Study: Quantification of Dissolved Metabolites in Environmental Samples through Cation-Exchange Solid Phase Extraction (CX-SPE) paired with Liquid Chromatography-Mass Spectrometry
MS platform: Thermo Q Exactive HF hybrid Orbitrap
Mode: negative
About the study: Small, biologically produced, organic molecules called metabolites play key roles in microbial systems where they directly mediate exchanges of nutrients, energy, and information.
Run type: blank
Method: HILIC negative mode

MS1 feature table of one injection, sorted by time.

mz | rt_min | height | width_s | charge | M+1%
76.987 | 7.64 | 3.9e4 | 11 | - | -
227.057 | 7.66 | 5.2e4 | 79 | - | -
203.489 | 7.66 | 4.7e4 | 19 | - | -
137.986 | 7.67 | 2.2e5 | 13 | - | -
119.034 | 7.69 | 1.2e5 | 21 | - | -
198.954 | 7.69 | 3.5e4 | 31 | - | -
109.051 | 7.70 | 3.9e4 | 7 | - | -
84.019 | 7.70 | 3.6e4 | 13 | - | -
150.066 | 7.72 | 2.6e5 | 14 | - | -
194.973 | 7.72 | 5.7e4 | 10 | - | -
122.071 | 7.72 | 5.0e4 | 14 | - | -
384.080 | 7.72 | 4.0e4 | 7 | - | -
135.067 | 7.73 | 1.0e5 | 11 | - | -
124.001 | 7.73 | 4.2e4 | 23 | - | -
199.007 | 7.73 | 3.6e4 | 8 | - | -
184.983 | 7.75 | 7.3e4 | 13 | - | -
107.037 | 7.75 | 6.4e4 | 10 | - | -
61.004 | 7.75 | 5.9e4 | 25 | - | -
194.012 | 7.77 | 5.1e4 | 9 | - | -
93.045 | 7.77 | 4.3e4 | 8 | - | -
234.042 | 7.77 | 4.0e4 | 37 | - | -
212.017 | 7.78 | 7.0e4 | 43 | - | -
61.005 | 7.78 | 3.5e4 | 7 | - | -
61.002 | 7.81 | 6.5e4 | 16 | - | -
166.093 | 7.81 | 3.6e4 | 46 | - | -
116.034 | 7.81 | 3.5e4 | 28 | - | -
228.033 | 7.83 | 2.3e5 | 15 | - | -
96.984 | 7.83 | 2.0e5 | 325 | - | -
258.922 | 7.83 | 3.8e4 | 17 | - | -
66.009 | 7.85 | 2.4e5 | 7 | - | -
108.019 | 7.85 | 1.9e5 | 5 | - | -
138.066 | 7.85 | 1.5e5 | 12 | - | -
204.089 | 7.85 | 7.7e4 | 18 | - | -
139.998 | 7.85 | 6.6e4 | 9 | - | -
61.036 | 7.85 | 6.4e4 | 63 | - | -
120.019 | 7.85 | 6.0e4 | 43 | - | -
109.051 | 7.85 | 5.6e4 | 23 | - | -
193.073 | 7.85 | 5.3e4 | 54 | - | -
199.073 | 7.85 | 4.9e4 | 12 | - | -
146.045 | 7.85 | 4.7e4 | 10 | - | -
100.960 | 7.85 | 3.4e4 | 21 | - | -
102.019 | 7.91 | 4.5e4 | 15 | - | -
268.902 | 7.91 | 3.7e4 | 28 | - | -
227.329 | 7.92 | 5.4e4 | 23 | - | -
89.023 | 7.96 | 1.3e5 | 25 | - | -
257.090 | 7.96 | 3.6e4 | 7 | - | -
139.965 | 7.97 | 4.7e4 | 15 | - | -
115.029 | 7.97 | 3.9e4 | 8 | - | -
158.072 | 8.00 | 5.1e4 | 15 | - | -
243.100 | 8.00 | 4.6e4 | 13 | - | -
211.073 | 8.00 | 4.6e4 | 19 | - | -
79.956 | 8.03 | 2.2e5 | 18 | - | -
560.876 | 8.03 | 4.8e4 | 48 | - | -
200.986 | 8.03 | 4.2e4 | 17 | - | -
107.043 | 8.06 | 2.6e5 | 20 | - | -
141.066 | 8.06 | 4.2e4 | 12 | - | -
95.060 | 8.06 | 3.7e4 | 14 | - | -
200.057 | 8.06 | 3.5e4 | 15 | - | -
240.089 | 8.06 | 3.4e4 | 12 | - | -
61.004 | 8.08 | 5.2e4 | 13 | - | -
207.050 | 8.08 | 4.7e4 | 79 | - | -
228.070 | 8.08 | 4.1e4 | 23 | - | -
221.154 | 8.08 | 4.1e4 | 34 | - | -
167.053 | 8.10 | 1.4e5 | 20 | - | -
123.067 | 8.10 | 4.7e4 | 8 | - | -
139.975 | 8.10 | 4.1e4 | 45 | - | -
61.027 | 8.11 | 8.0e4 | 26 | - | -
61.010 | 8.11 | 3.7e4 | 22 | - | -
61.009 | 8.11 | 3.5e4 | 14 | - | -
126.904 | 8.11 | 3.4e4 | 21 | - | -
257.240 | 8.14 | 3.7e4 | 15 | - | -
61.017 | 8.16 | 7.8e4 | 12 | - | -
227.324 | 8.17 | 5.8e4 | 19 | - | -
100.052 | 8.17 | 3.9e4 | 8 | - | -
201.113 | 8.19 | 1.0e5 | 20 | - | -
93.045 | 8.19 | 5.7e4 | 16 | - | -
137.035 | 8.21 | 1.3e5 | 19 | - | -
76.003 | 8.21 | 6.3e4 | 11 | - | -
178.062 | 8.21 | 3.8e4 | 21 | - | -
115.050 | 8.21 | 3.8e4 | 10 | - | -
421.169 | 8.21 | 3.6e4 | 37 | - | -
126.030 | 8.21 | 3.4e4 | 20 | - | -
79.956 | 8.25 | 1.9e5 | 26 | - | -
215.010 | 8.25 | 5.5e4 | 54 | - | -
189.983 | 8.25 | 3.6e4 | 9 | - | -
61.003 | 8.27 | 5.7e4 | 10 | - | -
170.101 | 8.27 | 4.0e4 | 7 | - | -
167.053 | 8.30 | 1.4e5 | 5 | - | -
243.088 | 8.32 | 5.4e4 | 56 | - | -
138.874 | 8.33 | 4.3e4 | 6 | - | -
137.046 | 8.33 | 4.2e4 | 18 | - | -
222.765 | 8.33 | 4.1e4 | 7 | - | -
223.073 | 8.33 | 3.8e4 | 14 | - | -
165.894 | 8.35 | 9.6e4 | 9 | - | -
301.889 | 8.35 | 7.2e4 | 13 | - | -
292.005 | 8.35 | 7.1e4 | 13 | - | -
227.320 | 8.35 | 6.6e4 | 11 | - | -
182.825 | 8.35 | 5.2e4 | 10 | - | -
84.044 | 8.35 | 4.3e4 | 30 | - | -
176.817 | 8.35 | 3.7e4 | 11 | - | -
395.091 | 8.35 | 3.6e4 | 25 | - | -
93.008 | 8.36 | 1.5e5 | 17 | - | -
332.860 | 8.36 | 1.3e5 | 12 | - | -
303.887 | 8.36 | 7.1e4 | 10 | - | -
255.882 | 8.36 | 6.6e4 | 7 | - | -
98.035 | 8.36 | 6.5e4 | 38 | - | -
110.043 | 8.36 | 5.9e4 | 30 | - | -
76.003 | 8.36 | 5.5e4 | 5 | - | -
178.815 | 8.36 | 5.2e4 | 13 | - | -
104.024 | 8.36 | 4.9e4 | 10 | - | -
94.004 | 8.36 | 4.7e4 | 22 | - | -
253.884 | 8.36 | 4.0e4 | 6 | - | -
158.126 | 8.36 | 3.9e4 | 13 | - | -
66.009 | 8.38 | 2.5e5 | 6 | - | -
122.035 | 8.38 | 2.3e5 | 9 | - | -
108.019 | 8.38 | 1.7e5 | 7 | - | -
330.862 | 8.38 | 1.6e5 | 10 | - | -
111.055 | 8.38 | 1.6e5 | 18 | - | -
138.066 | 8.38 | 1.5e5 | 19 | - | -
167.053 | 8.38 | 1.3e5 | 8 | - | -
134.071 | 8.38 | 1.2e5 | 20 | - | -
84.019 | 8.38 | 7.6e4 | 10 | - | -
290.007 | 8.38 | 7.2e4 | 11 | - | -
109.051 | 8.38 | 5.9e4 | 7 | - | -
176.082 | 8.38 | 4.6e4 | 30 | - | -
169.849 | 8.38 | 4.1e4 | 9 | - | -
94.040 | 8.38 | 4.1e4 | 20 | - | -
199.062 | 8.38 | 3.5e4 | 22 | - | -
163.896 | 8.39 | 6.9e4 | 10 | - | -
237.089 | 8.39 | 6.8e4 | 22 | - | -
123.067 | 8.39 | 5.2e4 | 6 | - | -
108.995 | 8.39 | 4.5e4 | 129 | - | -
95.060 | 8.39 | 4.4e4 | 30 | - | -
136.877 | 8.39 | 3.9e4 | 9 | - | -
124.001 | 8.39 | 3.8e4 | 46 | - | -
212.134 | 8.41 | 6.5e4 | 18 | - | -
94.997 | 8.41 | 4.8e4 | 23 | - | -
234.042 | 8.41 | 4.2e4 | 35 | - | -
265.148 | 8.41 | 3.7e4 | 23 | - | -
126.904 | 8.41 | 3.7e4 | 8 | - | -
114.935 | 8.42 | 2.0e5 | 38 | - | -
172.062 | 8.42 | 1.4e5 | 18 | - | -
119.060 | 8.42 | 9.3e4 | 19 | - | -
156.056 | 8.42 | 7.5e4 | 12 | - | -
140.046 | 8.42 | 6.5e4 | 19 | - | -
61.036 | 8.42 | 6.0e4 | 10 | - | -
157.011 | 8.42 | 4.9e4 | 81 | - | -
228.070 | 8.42 | 4.2e4 | 24 | - | -
157.086 | 8.42 | 3.7e4 | 56 | - | -
121.059 | 8.42 | 3.6e4 | 12 | - | -
214.081 | 8.44 | 2.2e5 | 16 | - | -
164.046 | 8.44 | 6.0e4 | 25 | - | -
61.009 | 8.44 | 4.9e4 | 13 | - | -
171.102 | 8.44 | 3.7e4 | 41 | - | -
141.000 | 8.46 | 1.1e5 | 12 | - | -
471.944 | 8.47 | 3.7e4 | 21 | - | -
167.053 | 8.49 | 1.4e5 | 8 | - | -
212.019 | 8.50 | 6.4e4 | 13 | - | -
172.070 | 8.50 | 4.7e4 | 9 | - | -
258.921 | 8.50 | 4.2e4 | 41 | - | -
257.240 | 8.52 | 3.6e4 | 20 | - | -
114.935 | 8.53 | 1.9e5 | 23 | - | -
198.078 | 8.53 | 1.7e5 | 18 | - | -
160.051 | 8.53 | 1.2e5 | 17 | - | -
216.089 | 8.53 | 1.1e5 | 20 | - | -
174.078 | 8.53 | 9.7e4 | 23 | - | -
76.987 | 8.53 | 8.9e4 | 9 | - | -
164.082 | 8.53 | 7.7e4 | 8 | - | -
211.074 | 8.53 | 6.8e4 | 16 | - | -
123.067 | 8.53 | 6.4e4 | 19 | - | -
204.089 | 8.53 | 6.1e4 | 29 | - | -
138.030 | 8.53 | 6.0e4 | 34 | - | -
158.072 | 8.53 | 5.4e4 | 37 | - | -
135.030 | 8.53 | 5.1e4 | 16 | - | -
176.057 | 8.53 | 4.4e4 | 9 | - | -
158.035 | 8.53 | 3.8e4 | 17 | - | -
155.035 | 8.53 | 3.7e4 | 15 | - | -
159.030 | 8.53 | 3.5e4 | 19 | - | -
198.954 | 8.55 | 3.8e4 | 32 | - | -
172.992 | 8.55 | 3.4e4 | 25 | - | -
61.998 | 8.57 | 7.0e4 | 46 | - | -
227.316 | 8.57 | 6.1e4 | 33 | - | -
148.062 | 8.57 | 5.8e4 | 20 | - | -
166.093 | 8.57 | 3.6e4 | 86 | - | -
126.030 | 8.57 | 3.4e4 | 10 | - | -
78.966 | 8.61 | 2.4e5 | 405 | - | -
107.037 | 8.61 | 6.2e4 | 11 | - | -
146.046 | 8.61 | 5.1e4 | 8 | - | -
112.039 | 8.61 | 4.5e4 | 12 | - | -
199.073 | 8.61 | 4.4e4 | 27 | - | -
61.010 | 8.66 | 4.7e4 | 32 | - | -
123.901 | 8.68 | 1.3e5 | 117 | - | -
61.004 | 8.68 | 4.9e4 | 19 | - | -
223.073 | 8.68 | 3.7e4 | 18 | - | -
227.313 | 8.71 | 5.5e4 | 5 | - | -
61.017 | 8.72 | 6.9e4 | 16 | - | -
61.027 | 8.74 | 8.7e4 | 38 | - | -
76.003 | 8.74 | 5.1e4 | 38 | - | -
212.134 | 8.75 | 6.9e4 | 8 | - | -
61.036 | 8.75 | 6.7e4 | 53 | - | -
116.034 | 8.77 | 1.3e5 | 10 | - | -
105.018 | 8.77 | 8.3e4 | 14 | - | -
183.992 | 8.77 | 5.5e4 | 11 | - | -
167.053 | 8.79 | 1.3e5 | 41 | - | -
79.029 | 8.79 | 4.8e4 | 13 | - | -
116.034 | 8.82 | 8.5e4 | 4 | - | -
90.009 | 8.83 | 2.6e5 | 5 | - | -
175.062 | 8.83 | 2.6e5 | 7 | - | -
189.077 | 8.83 | 2.2e5 | 9 | - | -
144.056 | 8.83 | 2.2e5 | 7 | - | -
198.078 | 8.83 | 1.9e5 | 11 | - | -
146.071 | 8.83 | 1.7e5 | 18 | - | -
172.062 | 8.83 | 1.6e5 | 12 | - | -
202.073 | 8.83 | 1.5e5 | 6 | - | -
183.067 | 8.83 | 1.5e5 | 4 | - | -
89.013 | 8.83 | 1.5e5 | 4 | - | -
190.073 | 8.83 | 1.4e5 | 6 | - | -
119.060 | 8.83 | 1.3e5 | 6 | - | -
210.078 | 8.83 | 1.3e5 | 4 | - | -
116.024 | 8.83 | 1.2e5 | 12 | - | -
216.089 | 8.83 | 1.2e5 | 13 | - | -
119.024 | 8.83 | 1.2e5 | 8 | - | -
161.046 | 8.83 | 1.2e5 | 12 | - | -
161.082 | 8.83 | 1.1e5 | 9 | - | -
133.040 | 8.83 | 1.1e5 | 9 | - | -
156.056 | 8.83 | 1.0e5 | 7 | - | -
228.089 | 8.83 | 9.9e4 | 11 | - | -
200.094 | 8.83 | 8.6e4 | 7 | - | -
188.057 | 8.83 | 7.9e4 | 8 | - | -
151.062 | 8.83 | 7.9e4 | 7 | - | -
191.093 | 8.83 | 7.6e4 | 25 | - | -
243.100 | 8.83 | 7.5e4 | 12 | - | -
174.067 | 8.83 | 7.5e4 | 15 | - | -
199.062 | 8.83 | 7.2e4 | 5 | - | -
237.089 | 8.83 | 6.5e4 | 12 | - | -
193.073 | 8.83 | 6.1e4 | 13 | - | -
200.057 | 8.83 | 6.0e4 | 33 | - | -
148.062 | 8.83 | 6.0e4 | 12 | - | -
178.062 | 8.83 | 5.9e4 | 10 | - | -
117.045 | 8.83 | 5.4e4 | 42 | - | -
230.105 | 8.83 | 5.3e4 | 41 | - | -
205.073 | 8.83 | 5.1e4 | 23 | - | -
172.070 | 8.83 | 5.1e4 | 10 | - | -
115.029 | 8.83 | 5.0e4 | 20 | - | -
176.082 | 8.83 | 4.8e4 | 7 | - | -
151.051 | 8.83 | 4.8e4 | 10 | - | -
159.030 | 8.83 | 4.4e4 | 24 | - | -
241.084 | 8.83 | 4.3e4 | 8 | - | -
201.089 | 8.83 | 4.1e4 | 16 | - | -
252.100 | 8.83 | 3.6e4 | 13 | - | -
78.973 | 8.85 | 5.4e4 | 103 | - | -
257.939 | 8.86 | 1.4e5 | 93 | - | -
259.936 | 8.86 | 6.7e4 | 13 | - | -
473.283 | 8.86 | 4.6e4 | 13 | - | -
221.154 | 8.86 | 3.7e4 | 13 | - | -
79.956 | 8.88 | 2.5e5 | 8 | - | -
111.019 | 8.88 | 1.3e5 | 18 | - | -
168.058 | 8.88 | 1.3e5 | 244 | - | -
61.017 | 8.88 | 1.3e5 | 17 | - | -
134.071 | 8.88 | 1.3e5 | 9 | - | -
212.017 | 8.88 | 6.4e4 | 28 | - | -
191.056 | 8.88 | 6.0e4 | 25 | - | -
159.968 | 8.88 | 5.6e4 | 9 | - | -
94.004 | 8.88 | 5.4e4 | 40 | - | -
139.050 | 8.88 | 5.3e4 | 25 | - | -
137.046 | 8.88 | 5.0e4 | 7 | - | -
349.075 | 8.88 | 4.2e4 | 8 | - | -
115.050 | 8.88 | 3.6e4 | 36 | - | -
120.959 | 8.90 | 2.5e5 | 9 | - | -
229.072 | 8.90 | 4.7e4 | 28 | - | -
126.904 | 8.90 | 3.4e4 | 15 | - | -
114.935 | 8.91 | 1.7e5 | 43 | - | -
212.131 | 8.91 | 7.2e4 | 33 | - | -
222.964 | 8.91 | 5.4e4 | 11 | - | -
366.035 | 8.91 | 4.6e4 | 59 | - | -
217.108 | 8.91 | 4.5e4 | 22 | - | -
94.996 | 8.93 | 5.0e4 | 133 | - | -
113.060 | 8.96 | 6.0e4 | 20 | - | -
119.034 | 8.96 | 5.5e4 | 14 | - | -
227.309 | 8.97 | 5.5e4 | 15 | - | -
226.010 | 8.99 | 3.5e4 | 6 | - | -
149.045 | 9.01 | 1.6e5 | 16 | - | -
127.075 | 9.02 | 1.1e5 | 17 | - | -
93.008 | 9.05 | 1.3e5 | 12 | - | -
107.037 | 9.05 | 6.5e4 | 10 | - | -
148.062 | 9.05 | 6.3e4 | 8 | - | -
151.062 | 9.05 | 4.7e4 | 8 | - | -
240.089 | 9.07 | 3.5e4 | 12 | - | -
258.921 | 9.08 | 3.8e4 | 24 | - | -
230.105 | 9.10 | 4.7e4 | 32 | - | -
122.071 | 9.16 | 4.2e4 | 55 | - | -
61.010 | 9.16 | 3.8e4 | 23 | - | -
78.966 | 9.18 | 2.1e5 | 26 | - | -
74.961 | 9.18 | 4.1e4 | 27 | - | -
93.972 | 9.18 | 3.5e4 | 51 | - | -
123.901 | 9.19 | 1.5e5 | 27 | - | -
209.934 | 9.19 | 8.1e4 | 17 | - | -
61.027 | 9.19 | 7.2e4 | 34 | - | -
473.283 | 9.19 | 3.7e4 | 25 | - | -
226.010 | 9.21 | 4.7e4 | 11 | - | -
92.927 | 9.23 | 5.7e4 | 11 | - | -
378.146 | 9.23 | 4.6e4 | 18 | - | -
288.909 | 9.24 | 1.8e5 | 15 | - | -
248.054 | 9.24 | 1.2e5 | 43 | - | -
169.833 | 9.24 | 9.2e4 | 8 | - | -
167.836 | 9.24 | 5.9e4 | 9 | - | -
268.902 | 9.24 | 5.7e4 | 17 | - | -
61.003 | 9.24 | 5.3e4 | 16 | - | -
171.102 | 9.24 | 4.2e4 | 41 | - | -
135.029 | 9.26 | 9.8e4 | 13 | - | -
287.912 | 9.26 | 6.5e4 | 13 | - | -
98.966 | 9.26 | 5.3e4 | 13 | - | -
171.831 | 9.26 | 4.8e4 | 6 | - | -
177.981 | 9.27 | 7.8e4 | 10 | - | -
93.044 | 9.27 | 7.5e4 | 12 | - | -
364.889 | 9.27 | 6.0e4 | 25 | - | -
227.306 | 9.29 | 5.5e4 | 25 | - | -
110.939 | 9.29 | 4.3e4 | 11 | - | -
61.004 | 9.29 | 4.3e4 | 23 | - | -
329.978 | 9.29 | 3.7e4 | 11 | - | -
180.926 | 9.29 | 3.6e4 | 9 | - | -
82.960 | 9.35 | 3.5e4 | 50 | - | -
110.975 | 9.38 | 1.1e5 | 9 | - | -
132.029 | 9.38 | 7.3e4 | 13 | - | -
79.029 | 9.38 | 4.2e4 | 9 | - | -
166.014 | 9.40 | 3.8e4 | 50 | - | -
121.028 | 9.41 | 2.3e5 | 30 | - | -
237.089 | 9.41 | 5.9e4 | 46 | - | -
199.062 | 9.41 | 5.0e4 | 14 | - | -
155.035 | 9.41 | 4.9e4 | 12 | - | -
197.083 | 9.41 | 3.9e4 | 16 | - | -
228.070 | 9.41 | 3.7e4 | 49 | - | -
123.901 | 9.45 | 1.8e5 | 26 | - | -
272.019 | 9.45 | 1.8e5 | 250 | - | -
141.000 | 9.45 | 1.1e5 | 55 | - | -
212.131 | 9.45 | 6.3e4 | 8 | - | -
238.128 | 9.45 | 3.7e4 | 27 | - | -
153.030 | 9.46 | 3.4e4 | 10 | - | -
158.072 | 9.48 | 5.6e4 | 38 | - | -
76.987 | 9.48 | 5.5e4 | 9 | - | -
143.034 | 9.49 | 1.6e5 | 13 | - | -
99.044 | 9.49 | 6.4e4 | 16 | - | -
167.053 | 9.51 | 1.2e5 | 21 | - | -
395.091 | 9.51 | 3.7e4 | 16 | - | -
229.072 | 9.52 | 5.0e4 | 22 | - | -
172.051 | 9.52 | 3.6e4 | 10 | - | -
176.046 | 9.52 | 3.6e4 | 20 | - | -
257.240 | 9.52 | 3.4e4 | 10 | - | -
179.034 | 9.54 | 2.1e5 | 11 | - | -
124.001 | 9.54 | 4.2e4 | 12 | - | -
211.912 | 9.54 | 3.8e4 | 13 | - | -
227.301 | 9.56 | 5.7e4 | 29 | - | -
116.958 | 9.56 | 5.3e4 | 93 | - | -
115.029 | 9.57 | 4.4e4 | 29 | - | -
135.044 | 9.59 | 7.6e4 | 13 | - | -
166.022 | 9.60 | 6.6e4 | 44 | - | -
148.062 | 9.62 | 5.4e4 | 15 | - | -
188.093 | 9.62 | 4.6e4 | 19 | - | -
95.060 | 9.62 | 4.4e4 | 49 | - | -
199.062 | 9.62 | 4.4e4 | 10 | - | -
158.035 | 9.62 | 4.4e4 | 17 | - | -
205.073 | 9.62 | 4.2e4 | 16 | - | -
203.056 | 9.62 | 3.8e4 | 14 | - | -
135.019 | 9.62 | 3.5e4 | 13 | - | -
229.084 | 9.62 | 3.4e4 | 10 | - | -
61.003 | 9.65 | 5.6e4 | 11 | - | -
119.034 | 9.65 | 4.1e4 | 25 | - | -
82.960 | 9.65 | 3.5e4 | 28 | - | -
171.102 | 9.67 | 3.4e4 | 6 | - | -
94.962 | 9.68 | 5.9e4 | 73 | - | -
66.009 | 9.70 | 2.5e5 | 7 | - | -
122.035 | 9.70 | 2.4e5 | 25 | - | -
65.997 | 9.70 | 2.3e5 | 7 | - | -
108.019 | 9.70 | 1.8e5 | 7 | - | -
76.987 | 9.70 | 7.4e4 | 8 | - | -
120.019 | 9.70 | 7.1e4 | 10 | - | -
61.027 | 9.70 | 7.0e4 | 18 | - | -
150.030 | 9.70 | 6.7e4 | 9 | - | -
94.004 | 9.70 | 6.2e4 | 17 | - | -
84.027 | 9.70 | 6.0e4 | 18 | - | -
76.003 | 9.70 | 5.6e4 | 12 | - | -
104.024 | 9.70 | 5.0e4 | 9 | - | -
107.037 | 9.70 | 5.0e4 | 9 | - | -
151.051 | 9.70 | 4.4e4 | 15 | - | -
177.041 | 9.70 | 4.3e4 | 28 | - | -
159.030 | 9.70 | 4.2e4 | 34 | - | -
132.019 | 9.70 | 4.2e4 | 9 | - | -
193.073 | 9.70 | 3.8e4 | 36 | - | -
137.046 | 9.70 | 3.6e4 | 18 | - | -
94.040 | 9.70 | 3.4e4 | 13 | - | -
127.075 | 9.70 | 3.4e4 | 13 | - | -
233.155 | 9.71 | 4.3e4 | 16 | - | -
189.041 | 9.71 | 3.8e4 | 21 | - | -
94.997 | 9.73 | 4.4e4 | 30 | - | -
94.996 | 9.76 | 5.3e4 | 97 | - | -
212.131 | 9.78 | 7.2e4 | 60 | - | -
234.932 | 9.78 | 3.6e4 | 40 | - | -
78.966 | 9.81 | 2.3e5 | 202 | - | -
537.213 | 9.81 | 4.4e4 | 103 | - | -
138.981 | 9.82 | 3.5e4 | 6 | - | -
